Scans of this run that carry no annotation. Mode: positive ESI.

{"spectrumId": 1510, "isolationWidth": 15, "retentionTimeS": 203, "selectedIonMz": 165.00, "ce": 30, "data": [[84.960, 1000], [90.948, 672], [132.958, 636], [104.964, 531], [122.974, 499], [163.039, 469], [72.938, 441], [109.065, 335], [150.969, 298], [115.054, 292], [142.065, 255], [108.958, 252], [145.065, 249], [56.943, 248], [102.970, 248], [157.009, 244], [89.071, 237], [72.045, 234], [51.941, 233], [159.013, 233], [161.060, 221], [122.060, 221]]}

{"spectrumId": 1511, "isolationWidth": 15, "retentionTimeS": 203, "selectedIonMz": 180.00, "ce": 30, "data": [[150.951, 1000], [152.966, 635], [134.956, 615], [168.962, 569], [179.034, 535], [130.065, 492], [79.022, 449], [132.959, 429], [61.011, 424], [159.013, 372], [163.977, 335], [173.006, 322], [90.948, 300], [51.941, 289], [119.951, 273], [72.938, 263], [177.956, 239], [102.948, 220], [105.034, 205], [67.935, 196], [133.959, 177], [169.046, 176]]}

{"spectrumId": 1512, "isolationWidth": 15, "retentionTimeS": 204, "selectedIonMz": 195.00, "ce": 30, "data": [[73.064, 1000], [190.092, 959], [170.060, 513], [169.087, 434], [194.117, 426], [160.081, 386], [174.079, 295], [135.044, 291], [130.557, 274], [59.048, 273], [81.034, 271], [128.071, 261], [74.097, 259], [89.060, 225], [135.073, 222], [55.019, 213], [87.080, 195], [155.089, 193], [149.071, 193], [58.066, 171], [165.084, 167], [122.060, 163]]}

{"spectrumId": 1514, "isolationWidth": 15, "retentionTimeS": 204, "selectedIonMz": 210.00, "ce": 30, "data": [[199.045, 1000], [141.000, 449], [202.963, 343], [158.027, 305], [150.951, 298], [95.050, 297], [61.011, 247], [177.956, 217], [203.016, 204], [72.938, 203], [90.948, 184], [192.962, 183], [168.962, 179], [51.941, 176], [134.956, 168], [57.071, 167], [157.010, 166], [152.967, 162], [200.049, 162], [107.086, 161], [93.070, 150], [163.977, 147]]}

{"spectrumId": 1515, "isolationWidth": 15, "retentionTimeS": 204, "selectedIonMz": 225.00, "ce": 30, "data": [[224.128, 1000], [93.070, 449], [165.055, 350], [95.050, 330], [58.066, 230], [84.960, 228], [222.112, 226], [121.065, 209], [141.000, 199], [192.962, 187], [224.927, 179], [219.048, 178], [91.055, 172], [79.055, 156], [53.039, 142], [123.044, 129], [119.049, 121], [225.131, 113], [51.941, 94], [81.070, 91], [90.977, 90], [60.081, 81]]}

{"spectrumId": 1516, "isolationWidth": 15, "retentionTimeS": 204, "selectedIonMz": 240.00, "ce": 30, "data": [[58.066, 1000], [123.117, 233], [81.070, 177], [84.081, 75], [140.143, 54], [226.893, 51], [240.048, 47], [67.055, 37], [59.069, 37], [95.086, 35], [57.071, 30], [124.120, 22], [142.159, 21], [79.055, 17], [208.883, 17], [69.071, 15], [202.032, 14], [89.060, 14], [218.867, 13], [84.960, 12], [82.074, 12], [224.926, 11]]}

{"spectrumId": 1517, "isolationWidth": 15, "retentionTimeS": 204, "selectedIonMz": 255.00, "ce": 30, "data": [[255.065, 1000], [199.075, 82], [241.055, 67], [137.023, 49], [227.070, 40], [181.064, 15], [237.055, 14], [200.079, 13], [242.059, 11]]}

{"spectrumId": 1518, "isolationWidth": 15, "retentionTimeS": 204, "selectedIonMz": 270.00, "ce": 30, "data": [[218.868, 1000], [51.941, 519], [153.018, 444], [236.878, 397], [57.071, 368], [219.875, 326], [121.065, 287], [71.086, 279], [99.044, 266], [69.070, 258], [226.893, 242], [220.885, 233], [269.045, 190], [230.073, 190], [109.101, 188], [81.070, 187], [241.049, 182], [97.101, 178], [95.086, 178], [147.044, 177], [85.102, 177], [107.086, 174]]}

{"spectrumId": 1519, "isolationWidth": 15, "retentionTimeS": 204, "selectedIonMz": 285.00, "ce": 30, "data": [[283.263, 1000], [98.985, 968], [218.868, 956], [181.072, 916], [279.145, 832], [63.000, 812], [89.060, 591], [51.941, 538], [95.086, 530], [283.144, 503], [208.883, 490], [99.081, 473], [125.000, 472], [226.894, 465], [160.977, 449], [220.884, 402], [81.070, 370], [236.879, 370], [251.071, 351], [57.071, 341], [149.023, 336], [64.997, 319]]}

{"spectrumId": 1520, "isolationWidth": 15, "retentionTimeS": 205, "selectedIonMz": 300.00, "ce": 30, "data": [[299.072, 1000], [255.065, 201], [298.076, 189], [218.868, 185], [300.076, 161], [226.894, 138], [268.904, 129], [236.878, 113], [208.883, 86], [254.888, 82], [51.941, 73], [149.023, 73], [281.061, 71], [276.874, 57], [250.893, 56], [219.870, 50], [220.885, 45], [107.086, 45], [57.071, 44], [123.081, 42], [90.948, 42], [95.086, 41]]}

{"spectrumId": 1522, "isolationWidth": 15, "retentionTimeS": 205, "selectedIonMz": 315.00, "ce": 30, "data": [[313.089, 1000], [314.138, 836], [93.037, 662], [51.941, 397], [218.868, 390], [57.071, 379], [196.956, 362], [91.058, 359], [77.042, 338], [226.894, 327], [69.071, 281], [132.959, 273], [91.755, 236], [75.027, 216], [95.086, 211], [315.042, 202], [276.875, 198], [73.487, 198], [147.081, 196], [248.741, 194], [178.946, 189], [61.011, 188]]}

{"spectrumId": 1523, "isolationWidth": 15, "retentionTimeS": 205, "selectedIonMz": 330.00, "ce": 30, "data": [[93.037, 1000], [182.096, 627], [98.985, 379], [89.060, 323], [325.291, 260], [133.086, 249], [75.027, 221], [328.239, 214], [218.869, 212], [147.149, 194], [72.081, 169], [183.100, 151], [308.900, 151], [205.015, 147], [69.071, 145], [167.072, 134], [81.070, 127], [315.042, 127], [95.086, 126], [95.061, 126], [121.065, 125], [77.042, 119]]}

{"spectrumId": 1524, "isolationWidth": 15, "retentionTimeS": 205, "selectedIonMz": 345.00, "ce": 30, "data": [[342.263, 1000], [58.066, 982], [329.323, 462], [93.037, 453], [77.042, 285], [91.058, 237], [343.266, 225], [123.117, 204], [344.961, 190], [81.070, 169], [79.022, 136], [75.027, 116], [330.326, 113], [140.143, 104], [84.081, 104], [61.011, 102], [297.146, 90], [149.071, 90], [105.073, 86], [241.055, 84], [333.053, 77], [57.071, 73]]}

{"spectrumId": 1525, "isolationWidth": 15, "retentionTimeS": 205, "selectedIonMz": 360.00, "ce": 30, "data": [[345.006, 1000], [244.974, 875], [226.964, 782], [326.994, 521], [241.055, 519], [354.990, 388], [330.990, 333], [298.999, 329], [240.048, 278], [311.000, 261], [359.021, 249], [312.980, 211], [346.009, 203], [242.058, 161], [328.000, 158], [328.994, 145], [357.984, 135], [240.979, 125], [319.011, 118], [317.061, 115], [347.075, 112], [355.992, 111]]}

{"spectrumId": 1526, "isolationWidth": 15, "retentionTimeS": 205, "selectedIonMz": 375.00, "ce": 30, "data": [[81.045, 1000], [220.075, 847], [236.070, 297], [238.085, 210], [300.112, 193], [237.077, 180], [221.079, 126], [107.049, 121], [318.124, 121], [346.119, 116], [208.075, 108], [82.053, 106], [161.071, 79], [252.077, 72], [266.081, 70], [168.078, 63], [319.129, 62], [211.075, 57], [147.044, 55], [210.091, 54], [209.083, 49], [170.060, 47]]}

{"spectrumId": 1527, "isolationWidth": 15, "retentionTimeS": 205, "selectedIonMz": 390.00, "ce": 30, "data": [[112.112, 1000], [165.018, 198], [263.070, 192], [307.096, 120], [113.116, 79], [264.074, 44], [69.071, 31], [308.099, 25], [84.081, 22], [166.021, 19], [147.007, 19], [183.028, 15], [191.034, 14], [56.050, 13]]}

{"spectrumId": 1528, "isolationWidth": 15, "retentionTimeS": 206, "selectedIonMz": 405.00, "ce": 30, "data": [[398.189, 1000], [191.118, 687], [112.112, 398], [339.140, 332], [405.010, 244], [399.194, 187], [107.049, 156], [345.005, 138], [274.119, 110], [51.941, 100], [279.118, 90], [81.034, 89], [241.056, 81], [95.086, 80], [113.722, 74], [147.044, 74], [61.011, 67], [101.061, 67], [82.053, 67], [134.095, 66], [148.114, 66], [251.126, 66]]}

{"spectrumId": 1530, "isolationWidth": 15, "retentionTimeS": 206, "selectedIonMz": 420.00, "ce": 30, "data": [[71.086, 1000], [149.023, 990], [112.112, 730], [413.221, 580], [85.102, 500], [57.071, 341], [127.148, 234], [414.225, 143], [202.086, 117], [58.961, 116], [336.801, 99], [122.060, 94], [418.984, 87], [111.044, 83], [275.163, 77], [393.022, 72], [177.054, 66], [105.034, 64], [285.818, 64], [91.055, 62], [84.960, 60], [167.520, 58]]}

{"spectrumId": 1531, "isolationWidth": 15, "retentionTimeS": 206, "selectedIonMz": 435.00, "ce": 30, "data": [[255.065, 1000], [256.068, 217], [431.096, 206], [271.060, 131], [166.086, 102], [428.187, 99], [124.970, 84], [58.961, 82], [192.066, 79], [336.798, 79], [90.977, 76], [70.066, 76], [111.044, 73], [107.049, 68], [432.099, 65], [98.985, 64], [161.097, 63], [423.170, 63], [325.600, 61], [118.964, 58], [73.120, 58], [156.287, 55]]}

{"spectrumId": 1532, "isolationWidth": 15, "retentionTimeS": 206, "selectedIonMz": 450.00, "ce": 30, "data": [[271.060, 1000], [447.092, 180], [272.063, 167], [448.095, 37], [428.133, 37], [445.158, 24], [273.064, 24], [149.023, 16], [123.008, 14], [253.049, 14]]}

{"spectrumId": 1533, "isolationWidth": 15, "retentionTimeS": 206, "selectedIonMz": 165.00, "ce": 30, "data": [[84.960, 1000], [132.958, 751], [90.948, 678], [104.964, 632], [122.974, 597], [72.938, 542], [163.039, 438], [109.065, 398], [150.969, 377], [161.059, 361], [89.071, 359], [108.958, 315], [102.971, 307], [159.013, 286], [56.943, 274], [119.951, 266], [72.045, 252], [51.941, 247], [157.011, 240], [130.982, 234], [81.070, 233], [123.945, 229]]}

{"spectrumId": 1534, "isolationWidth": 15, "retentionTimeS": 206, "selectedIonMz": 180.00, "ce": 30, "data": [[150.951, 1000], [179.034, 703], [152.966, 691], [134.956, 650], [168.961, 609], [79.022, 520], [130.065, 504], [132.959, 498], [61.011, 427], [163.977, 403], [159.013, 386], [119.951, 378], [173.006, 292], [90.948, 288], [177.956, 283], [51.941, 277], [72.938, 266], [105.034, 233], [81.070, 205], [67.936, 203], [133.959, 203], [102.948, 202]]}

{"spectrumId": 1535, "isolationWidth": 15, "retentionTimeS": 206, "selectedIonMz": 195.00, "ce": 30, "data": [[73.064, 1000], [190.092, 960], [194.117, 726], [169.086, 568], [135.044, 503], [89.060, 499], [160.081, 432], [170.060, 399], [74.097, 394], [82.053, 360], [81.070, 333], [135.072, 322], [55.019, 309], [81.034, 308], [128.071, 305], [59.048, 304], [155.089, 290], [174.079, 285], [190.593, 279], [84.960, 277], [149.071, 271], [173.005, 270]]}

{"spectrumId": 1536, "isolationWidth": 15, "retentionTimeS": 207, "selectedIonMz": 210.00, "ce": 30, "data": [[141.000, 1000], [202.963, 720], [158.027, 641], [95.049, 589], [199.045, 514], [150.951, 488], [196.957, 487], [57.071, 448], [203.016, 429], [72.938, 408], [51.941, 404], [61.011, 388], [90.948, 374], [95.086, 369], [152.966, 357], [149.023, 327], [81.070, 315], [163.977, 309], [177.956, 304], [134.956, 304], [157.011, 301], [88.076, 297]]}

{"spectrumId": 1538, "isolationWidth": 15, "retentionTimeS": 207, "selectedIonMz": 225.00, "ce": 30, "data": [[224.128, 1000], [93.070, 560], [165.055, 413], [95.050, 379], [58.066, 280], [222.112, 277], [141.000, 254], [121.065, 240], [79.055, 219], [84.960, 213], [192.962, 205], [91.055, 177], [219.046, 176], [224.928, 174], [53.039, 170], [119.049, 146], [225.130, 137], [123.044, 121], [121.101, 111], [123.080, 107], [51.941, 98], [178.122, 88]]}

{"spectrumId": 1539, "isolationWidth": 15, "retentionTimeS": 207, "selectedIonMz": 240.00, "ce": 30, "data": [[58.066, 1000], [123.117, 273], [81.070, 193], [226.893, 81], [84.081, 72], [140.143, 69], [59.069, 40], [95.086, 37], [57.071, 34], [67.055, 32], [124.120, 30], [89.060, 27], [208.883, 27], [218.868, 23], [142.159, 21], [72.938, 19], [236.878, 19], [69.071, 18], [82.074, 15], [84.960, 14], [240.047, 13], [85.065, 13]]}

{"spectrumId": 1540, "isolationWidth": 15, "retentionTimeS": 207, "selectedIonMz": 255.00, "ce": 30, "data": [[255.065, 1000], [199.075, 83], [241.055, 76], [137.023, 50], [227.070, 32], [237.055, 19], [200.078, 14], [181.065, 13], [153.070, 11], [91.055, 11]]}

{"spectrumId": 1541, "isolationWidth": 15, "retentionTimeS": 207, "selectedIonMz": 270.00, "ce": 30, "data": [[153.018, 1000], [147.044, 557], [119.049, 113], [154.021, 76], [148.047, 52], [171.029, 40], [123.044, 34], [107.049, 20], [91.055, 16], [255.064, 12], [120.053, 11], [189.054, 11]]}

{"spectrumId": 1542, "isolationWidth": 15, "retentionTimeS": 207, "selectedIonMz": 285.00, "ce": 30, "data": [[98.984, 1000], [63.000, 948], [283.262, 806], [218.868, 699], [181.072, 698], [279.143, 524], [89.060, 502], [125.000, 464], [51.941, 439], [160.977, 379], [99.081, 362], [149.023, 327], [95.086, 325], [208.884, 323], [226.894, 320], [81.070, 318], [236.878, 317], [284.960, 286], [224.966, 285], [222.968, 271], [64.997, 266], [162.973, 252]]}

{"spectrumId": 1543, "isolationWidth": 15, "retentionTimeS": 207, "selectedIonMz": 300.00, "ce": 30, "data": [[299.072, 1000], [218.868, 564], [226.893, 345], [236.879, 297], [298.075, 240], [268.903, 221], [165.018, 215], [300.076, 205], [254.888, 203], [276.874, 193], [263.071, 175], [208.883, 173], [219.872, 165], [149.023, 165], [51.941, 142], [95.086, 135], [72.938, 128], [107.049, 122], [255.067, 111], [107.086, 102], [55.055, 100], [93.071, 92]]}

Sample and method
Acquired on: Thermo Q Exactive Orbitrap
Method: positive ion mode, C18 reversed phase
Run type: standard
Material: small molecule standard mixes
Sample: sample source: standards (STD); pulldowngroup: standards; chromatography: Reversed phase; Thermo Hypersil GOLD aQ C18 (100 x 2.1mm,1.9um)
Title: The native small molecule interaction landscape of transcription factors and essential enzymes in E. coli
